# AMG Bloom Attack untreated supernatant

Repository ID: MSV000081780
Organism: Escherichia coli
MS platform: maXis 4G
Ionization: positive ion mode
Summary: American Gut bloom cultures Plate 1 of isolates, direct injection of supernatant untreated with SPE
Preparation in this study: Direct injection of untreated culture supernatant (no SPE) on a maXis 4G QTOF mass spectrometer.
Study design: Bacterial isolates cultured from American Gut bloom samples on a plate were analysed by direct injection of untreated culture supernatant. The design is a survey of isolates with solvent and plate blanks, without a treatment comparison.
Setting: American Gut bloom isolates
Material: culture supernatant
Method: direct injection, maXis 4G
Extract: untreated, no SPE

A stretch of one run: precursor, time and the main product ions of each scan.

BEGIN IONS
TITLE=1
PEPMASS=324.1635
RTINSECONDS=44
210.090 100
272.136 99
292.165 57
269.162 36
229.155 34
164.093 26
301.161 26
200.152 25
183.149 21
112.087 18
178.091 13
213.089 13
183.126 12
201.083 12
273.139 10
157.108 10
255.110 9
86.098 9
END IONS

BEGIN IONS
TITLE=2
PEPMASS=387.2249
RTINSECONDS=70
187.108 100
173.129 20
215.140 12
173.093 11
385.245 7
286.179 6
201.126 5
197.129 5
188.111 5
385.212 5
84.081 5
END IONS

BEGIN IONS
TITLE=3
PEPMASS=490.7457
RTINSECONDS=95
360.688 100
361.190 40
116.070 11
341.181 10
244.130 9
361.690 9
110.071 9
129.102 8
245.130 8
488.250 8
217.135 5
84.081 4
120.080 4
END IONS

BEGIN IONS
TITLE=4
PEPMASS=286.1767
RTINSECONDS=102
143.117 100
116.070 88
86.095 45
171.112 20
117.073 6
118.086 5
106.047 5
END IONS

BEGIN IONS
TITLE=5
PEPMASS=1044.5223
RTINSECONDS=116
1044.521 100
129.102 11
614.314 10
713.385 10
242.150 10
240.135 9
472.241 8
373.173 7
239.151 6
332.146 6
84.080 6
685.392 5
499.290 5
444.247 5
86.097 4
131.118 4
714.393 4
501.230 4
END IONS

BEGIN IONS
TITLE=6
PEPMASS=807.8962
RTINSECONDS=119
187.109 100
385.174 26
367.163 10
571.272 9
268.093 9
188.111 9
286.104 8
129.101 7
587.801 7
576.303 6
240.136 6
522.764 6
185.057 6
523.265 6
373.170 5
386.176 5
497.275 5
240.099 5
END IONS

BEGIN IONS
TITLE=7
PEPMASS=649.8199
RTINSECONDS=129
314.172 100
649.818 98
217.119 41
221.104 27
285.102 22
493.239 20
235.120 18
413.161 16
315.174 16
541.763 14
493.739 12
110.071 12
349.162 11
193.109 10
363.178 10
266.125 10
542.266 10
166.061 9
END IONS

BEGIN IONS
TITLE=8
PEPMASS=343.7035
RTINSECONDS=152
229.156 100
214.131 39
142.098 31
186.136 24
169.109 23
112.087 21
156.096 14
311.184 13
197.104 13
155.082 12
127.086 11
230.159 10
120.080 9
86.097 8
157.108 7
183.150 6
217.134 6
215.134 6
END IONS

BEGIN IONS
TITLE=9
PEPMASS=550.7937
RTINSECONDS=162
230.114 100
136.076 27
155.082 19
235.145 17
365.220 16
217.135 14
337.225 12
183.150 10
231.118 10
213.087 9
263.140 9
245.129 9
127.086 5
120.081 5
366.222 4
252.135 4
END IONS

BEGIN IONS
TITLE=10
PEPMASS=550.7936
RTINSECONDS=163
230.115 100
136.076 26
155.082 19
365.221 17
235.146 16
217.134 14
337.225 12
231.118 10
213.088 9
183.150 9
245.130 9
263.141 8
133.061 5
366.223 5
127.087 5
252.135 4
END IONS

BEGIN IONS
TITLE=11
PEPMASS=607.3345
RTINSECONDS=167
230.115 100
136.075 19
155.081 15
185.166 13
213.161 11
231.116 10
183.151 10
245.129 8
365.218 8
337.223 8
217.134 8
86.096 7
213.087 7
594.328 7
120.080 5
287.151 5
259.155 5
116.070 4
END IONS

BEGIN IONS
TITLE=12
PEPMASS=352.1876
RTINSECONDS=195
235.108 100
352.188 69
179.118 64
236.112 15
123.057 11
194.114 8
180.122 8
279.203 6
137.109 5
330.127 5
123.037 5
84.043 5
307.141 4
133.073 4
END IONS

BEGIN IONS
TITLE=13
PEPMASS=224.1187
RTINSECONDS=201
224.115 100
117.062 15
202.089 13
174.044 13
203.087 13
97.066 12
200.112 12
84.080 11
155.973 10
212.093 10
137.906 9
188.073 8
172.118 7
181.061 7
183.093 7
149.110 7
180.041 6
221.073 4
END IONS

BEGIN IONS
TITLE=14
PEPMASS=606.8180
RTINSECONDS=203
230.115 100
136.077 78
365.220 34
337.225 14
155.080 12
399.204 12
594.329 11
472.244 11
245.127 9
183.151 9
217.116 9
120.083 8
213.089 8
127.088 7
217.140 7
218.140 7
591.326 7
604.288 6
END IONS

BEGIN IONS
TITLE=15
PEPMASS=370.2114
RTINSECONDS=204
273.135 100
178.061 68
206.056 50
301.129 46
229.155 46
274.140 15
160.049 14
183.152 13
86.097 10
188.049 9
179.064 7
211.142 7
207.063 7
230.158 6
242.141 5
132.055 4
END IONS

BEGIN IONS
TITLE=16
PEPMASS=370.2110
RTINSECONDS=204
273.134 100
178.062 54
206.057 48
301.130 48
229.155 43
274.142 12
211.144 11
86.099 10
160.050 10
183.147 9
188.051 9
302.130 8
170.101 7
301.088 6
360.686 6
212.156 5
154.945 5
132.055 5
END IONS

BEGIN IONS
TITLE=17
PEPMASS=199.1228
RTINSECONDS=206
108.070 100
180.048 40
136.079 30
95.060 29
140.950 28
80.944 27
152.070 26
118.069 24
140.054 24
END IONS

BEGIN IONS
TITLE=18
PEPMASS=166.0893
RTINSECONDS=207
120.080 100
143.997 38
84.960 31
124.088 21
121.085 16
103.053 15
162.010 14
107.052 11
139.086 11
123.090 9
149.066 9
125.989 8
125.081 6
147.085 6
151.992 6
122.084 6
75.023 5
136.095 5
END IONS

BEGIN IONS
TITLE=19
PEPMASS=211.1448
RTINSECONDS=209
211.147 100
169.075 25
193.075 20
138.128 17
183.146 16
98.063 9
117.955 9
154.066 8
194.128 7
114.089 7
87.103 6
171.083 6
194.079 6
155.160 6
97.055 5
140.037 5
186.077 5
165.013 4
END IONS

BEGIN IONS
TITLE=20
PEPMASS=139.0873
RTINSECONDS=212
139.085 100
121.081 17
129.046 12
109.059 10
123.055 9
94.063 8
124.038 8
97.029 7
124.073 7
95.085 7
END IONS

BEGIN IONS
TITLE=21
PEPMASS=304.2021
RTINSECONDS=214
304.205 100
261.148 15
176.081 10
204.076 10
208.147 9
248.145 8
205.085 7
148.057 7
209.148 6
237.098 5
163.123 5
215.095 4
267.076 4
174.096 4
175.122 4
158.092 4
149.095 4
165.094 4
END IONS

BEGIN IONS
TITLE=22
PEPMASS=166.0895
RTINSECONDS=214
120.081 100
84.957 15
124.086 10
123.087 8
82.016 6
126.067 6
144.002 5
149.113 5
120.057 4
121.086 4
END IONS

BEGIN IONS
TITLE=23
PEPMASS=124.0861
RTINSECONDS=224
124.085 100
106.077 31
117.063 12
107.083 8
80.055 8
104.051 7
102.971 6
105.064 5
END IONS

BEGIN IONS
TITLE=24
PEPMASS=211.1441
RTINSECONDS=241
211.147 100
98.061 16
183.152 9
149.060 6
168.082 6
86.095 5
176.089 4
84.958 4
110.060 4
155.078 4
99.880 4
115.048 3
122.078 3
168.975 3
183.117 3
131.004 3
146.030 3
153.126 3
END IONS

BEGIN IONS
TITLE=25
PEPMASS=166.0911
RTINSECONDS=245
120.078 100
124.088 54
84.959 33
102.965 19
148.039 14
138.070 11
147.079 11
103.043 9
124.057 9
143.993 9
126.164 8
125.978 7
80.947 7
125.075 5
END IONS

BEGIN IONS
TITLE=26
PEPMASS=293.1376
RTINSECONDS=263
293.139 100
156.074 13
247.117 12
161.070 11
219.011 11
179.141 11
125.031 10
233.184 10
116.068 10
270.146 9
194.985 9
266.130 9
276.149 9
239.116 8
248.119 8
265.133 8
269.124 8
148.899 7
END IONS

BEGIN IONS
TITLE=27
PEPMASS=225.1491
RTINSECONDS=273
225.149 100
221.144 9
154.962 8
93.069 7
117.980 7
196.917 7
147.081 6
81.060 6
209.154 6
181.955 5
116.003 4
END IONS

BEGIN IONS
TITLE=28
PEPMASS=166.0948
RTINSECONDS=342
120.082 100
124.088 94
166.097 64
125.086 23
83.059 22
121.081 15
84.047 14
84.960 14
131.049 11
148.084 11
103.051 11
82.931 9
138.991 9
122.060 9
125.986 9
125.066 7
END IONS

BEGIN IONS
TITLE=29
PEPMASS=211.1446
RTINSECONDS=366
211.147 100
183.146 12
86.093 12
84.078 11
98.060 10
98.074 7
168.099 7
151.075 7
99.044 7
152.030 6
153.064 6
168.078 6
168.033 5
99.079 5
150.068 5
164.929 3
163.007 3
193.929 3
END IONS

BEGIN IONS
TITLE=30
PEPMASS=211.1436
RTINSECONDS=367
211.146 100
98.060 16
86.095 13
183.156 11
164.926 11
155.078 10
168.114 10
82.943 9
168.083 8
110.068 8
192.100 7
127.110 7
140.147 7
156.157 6
150.060 5
165.140 5
END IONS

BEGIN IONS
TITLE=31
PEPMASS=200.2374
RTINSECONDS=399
200.239 100
173.095 9
174.079 9
154.085 8
164.096 8
111.090 8
155.974 8
173.133 8
166.134 7
147.963 7
170.083 7
182.043 7
80.951 6
98.979 5
182.116 5
156.057 4
192.993 4
136.009 4
END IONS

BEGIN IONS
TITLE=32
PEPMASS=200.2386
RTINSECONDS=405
200.240 100
159.945 13
102.969 8
164.933 7
161.107 6
184.130 6
80.948 4
END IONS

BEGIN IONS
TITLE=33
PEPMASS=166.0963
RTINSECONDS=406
166.095 100
124.086 97
120.080 77
83.059 15
121.081 10
85.078 10
126.097 8
107.059 6
END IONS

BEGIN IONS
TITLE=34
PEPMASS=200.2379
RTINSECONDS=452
200.240 100
80.949 16
100.064 11
155.963 10
181.160 10
131.056 9
82.944 8
137.963 7
142.056 4
END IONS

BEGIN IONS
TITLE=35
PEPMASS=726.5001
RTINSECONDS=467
726.498 100
164.009 69
120.966 22
723.614 15
563.508 14
724.616 13
589.516 12
683.457 11
684.467 11
215.144 10
585.502 8
205.037 6
123.116 6
683.392 5
82.946 5
551.483 5
583.134 5
166.017 5
END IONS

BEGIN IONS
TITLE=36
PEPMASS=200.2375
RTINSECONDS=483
200.241 100
132.956 12
159.945 11
140.951 9
114.092 8
153.047 7
86.094 6
177.950 5
END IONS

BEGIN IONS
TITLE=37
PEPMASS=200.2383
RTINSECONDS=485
200.241 100
102.065 9
80.945 7
121.100 7
177.956 7
111.060 6
157.082 5
END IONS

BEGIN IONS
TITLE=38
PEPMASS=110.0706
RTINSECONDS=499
110.070 100
97.010 48
106.012 25
107.014 15
89.000 11
79.003 10
END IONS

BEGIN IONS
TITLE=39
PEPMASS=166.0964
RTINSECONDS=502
124.088 100
166.099 88
120.080 43
148.090 12
125.072 10
84.044 9
83.058 7
107.056 5
END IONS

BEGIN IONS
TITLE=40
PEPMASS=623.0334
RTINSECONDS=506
245.937 100
623.034 83
247.932 70
243.944 67
477.987 64
540.004 64
246.921 54
475.993 47
393.975 46
267.948 42
287.947 40
455.988 37
351.954 35
212.913 34
329.956 34
558.013 33
331.953 30
274.931 28
END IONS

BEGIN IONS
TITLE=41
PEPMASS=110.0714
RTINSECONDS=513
110.069 100
97.011 43
106.015 39
END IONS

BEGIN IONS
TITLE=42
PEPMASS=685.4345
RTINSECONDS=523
685.436 100
554.883 3
356.224 3
135.126 3
665.491 3
206.890 2
455.293 2
230.117 2
496.220 2
150.063 2
549.480 2
125.081 2
604.961 2
609.387 2
175.059 2
295.170 2
506.678 2
117.087 1
END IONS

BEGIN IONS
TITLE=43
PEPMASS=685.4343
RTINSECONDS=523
685.435 100
547.469 12
319.003 4
661.582 4
664.469 4
438.772 3
191.053 3
195.003 3
359.774 3
384.758 3
458.482 3
230.129 3
385.156 3
469.245 3
603.393 3
383.147 2
497.253 2
384.144 2
END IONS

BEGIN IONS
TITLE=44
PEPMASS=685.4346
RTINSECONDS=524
685.436 100
227.808 4
547.465 4
243.138 4
549.497 3
665.457 3
219.087 3
164.010 3
669.495 3
170.031 2
109.102 2
361.979 2
148.124 2
552.325 2
191.079 2
242.939 2
404.730 2
683.420 2
END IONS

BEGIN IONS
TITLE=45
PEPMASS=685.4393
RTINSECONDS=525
685.434 100
547.463 9
107.968 7
683.424 6
208.918 6
548.436 5
133.098 5
641.349 4
230.121 4
497.272 4
345.777 4
101.069 4
294.986 4
80.947 4
553.880 4
255.139 3
269.149 3
438.793 3
END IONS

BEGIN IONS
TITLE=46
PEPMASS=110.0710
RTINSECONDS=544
110.068 100
106.016 18
97.010 7
100.010 6
END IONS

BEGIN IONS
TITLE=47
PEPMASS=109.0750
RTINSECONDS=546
109.076 100
97.009 8
106.017 7
END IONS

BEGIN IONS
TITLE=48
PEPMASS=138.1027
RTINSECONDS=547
138.100 100
97.076 21
95.083 15
97.042 12
122.085 6
END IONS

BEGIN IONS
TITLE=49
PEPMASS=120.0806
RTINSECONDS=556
120.083 100
105.068 52
93.072 8
97.022 4
END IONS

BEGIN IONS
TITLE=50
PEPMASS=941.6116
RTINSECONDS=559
941.614 100
659.358 16
779.570 8
685.373 7
578.521 5
313.276 5
660.364 4
780.529 4
524.330 3
347.090 3
523.325 3
686.382 3
781.575 3
184.892 3
339.286 3
405.131 3
85.032 2
314.111 2
END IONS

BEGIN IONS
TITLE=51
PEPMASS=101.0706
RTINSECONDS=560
101.071 100
77.071 8
END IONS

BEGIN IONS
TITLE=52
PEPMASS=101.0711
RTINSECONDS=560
101.070 100
100.077 15
100.113 10
101.109 9
END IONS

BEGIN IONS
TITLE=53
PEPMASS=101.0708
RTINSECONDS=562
101.070 100
100.105 11
100.018 10
100.079 9
101.038 7
END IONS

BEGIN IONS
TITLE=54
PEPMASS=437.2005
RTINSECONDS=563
203.103 100
235.101 12
136.075 12
207.112 11
210.052 11
120.052 9
211.105 9
253.048 9
179.111 9
192.018 8
199.038 8
85.100 8
293.080 8
204.116 7
325.146 7
244.097 7
339.089 7
267.020 7
END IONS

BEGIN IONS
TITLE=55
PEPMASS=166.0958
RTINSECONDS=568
166.097 100
124.087 89
120.081 55
148.087 12
125.071 12
84.046 10
149.088 5
80.948 4
131.049 4
END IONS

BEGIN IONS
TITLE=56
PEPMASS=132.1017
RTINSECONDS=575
86.095 100
132.103 22
121.966 6
111.020 5
END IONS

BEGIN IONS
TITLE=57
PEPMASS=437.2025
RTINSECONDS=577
203.103 100
136.076 21
207.101 10
235.099 8
210.057 7
254.000 7
205.105 6
105.070 6
306.078 6
176.056 5
437.199 5
435.314 5
206.893 5
315.966 5
323.162 5
170.036 5
180.069 5
279.987 5
END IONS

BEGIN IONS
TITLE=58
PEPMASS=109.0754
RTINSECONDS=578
109.075 100
106.013 7
97.007 5
88.003 4
93.042 4
END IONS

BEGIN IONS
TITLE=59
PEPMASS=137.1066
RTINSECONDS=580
137.106 100
80.946 14
118.969 8
109.075 7
121.065 7
122.084 7
110.082 7
92.971 7
120.081 7
103.054 6
END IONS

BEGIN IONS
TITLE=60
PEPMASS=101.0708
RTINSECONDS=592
101.071 100
100.077 14
END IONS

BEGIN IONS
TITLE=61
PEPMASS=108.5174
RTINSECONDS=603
96.009 100
87.005 77
106.016 33
88.004 25
97.010 24
86.005 17
107.016 15
105.015 13
85.993 9
99.943 8
89.004 6
85.008 5
98.005 5
87.879 4
END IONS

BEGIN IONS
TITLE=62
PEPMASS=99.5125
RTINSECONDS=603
97.010 100
88.004 28
87.006 20
96.010 16
92.950 4
END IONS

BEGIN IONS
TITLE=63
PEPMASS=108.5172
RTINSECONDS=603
87.004 100
96.009 87
105.015 11
97.007 7
86.006 7
98.013 7
99.013 6
88.004 5
77.998 5
95.010 4
END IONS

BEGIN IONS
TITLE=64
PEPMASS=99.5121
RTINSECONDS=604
97.010 100
87.004 46
88.004 31
96.009 23
98.006 21
78.999 9
83.995 9
90.947 5
END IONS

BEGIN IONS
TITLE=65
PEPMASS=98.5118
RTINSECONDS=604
96.009 100
87.004 81
97.009 15
88.005 11
77.998 6
END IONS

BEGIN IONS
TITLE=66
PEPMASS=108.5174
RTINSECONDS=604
87.004 100
96.009 95
105.015 14
86.006 9
95.013 8
77.998 7
99.013 5
END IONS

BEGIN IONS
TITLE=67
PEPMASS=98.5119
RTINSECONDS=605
96.009 100
87.004 94
97.008 10
95.013 6
90.948 5
END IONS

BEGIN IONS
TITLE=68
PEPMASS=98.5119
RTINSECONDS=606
96.009 100
87.004 89
97.009 6
77.997 6
95.012 4
END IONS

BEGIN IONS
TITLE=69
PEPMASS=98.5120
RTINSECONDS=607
96.009 100
87.004 93
77.999 6
90.946 5
97.009 4
END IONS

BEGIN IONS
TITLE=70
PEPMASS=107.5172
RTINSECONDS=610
95.012 100
86.008 99
96.011 56
104.015 17
88.934 14
93.022 14
85.007 13
78.001 11
98.008 11
86.989 10
97.938 9
94.991 8
105.017 8
89.938 7
100.009 6
90.899 5
END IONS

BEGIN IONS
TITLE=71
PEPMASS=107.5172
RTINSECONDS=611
95.010 100
86.006 63
87.001 21
96.010 14
98.016 14
76.998 8
90.947 7
106.015 6
88.933 5
END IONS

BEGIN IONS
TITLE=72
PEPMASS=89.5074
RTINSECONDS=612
87.004 100
77.998 6
END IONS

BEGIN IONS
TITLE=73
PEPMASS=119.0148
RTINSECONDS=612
96.008 100
113.960 86
105.015 46
106.035 32
87.004 31
97.002 19
108.012 18
114.978 18
107.019 16
113.984 16
77.998 14
111.967 13
112.980 13
110.986 13
94.941 12
115.008 11
90.902 11
97.955 10
END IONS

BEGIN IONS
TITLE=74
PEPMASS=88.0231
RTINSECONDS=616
86.007 100
77.999 28
76.511 22
84.498 17
END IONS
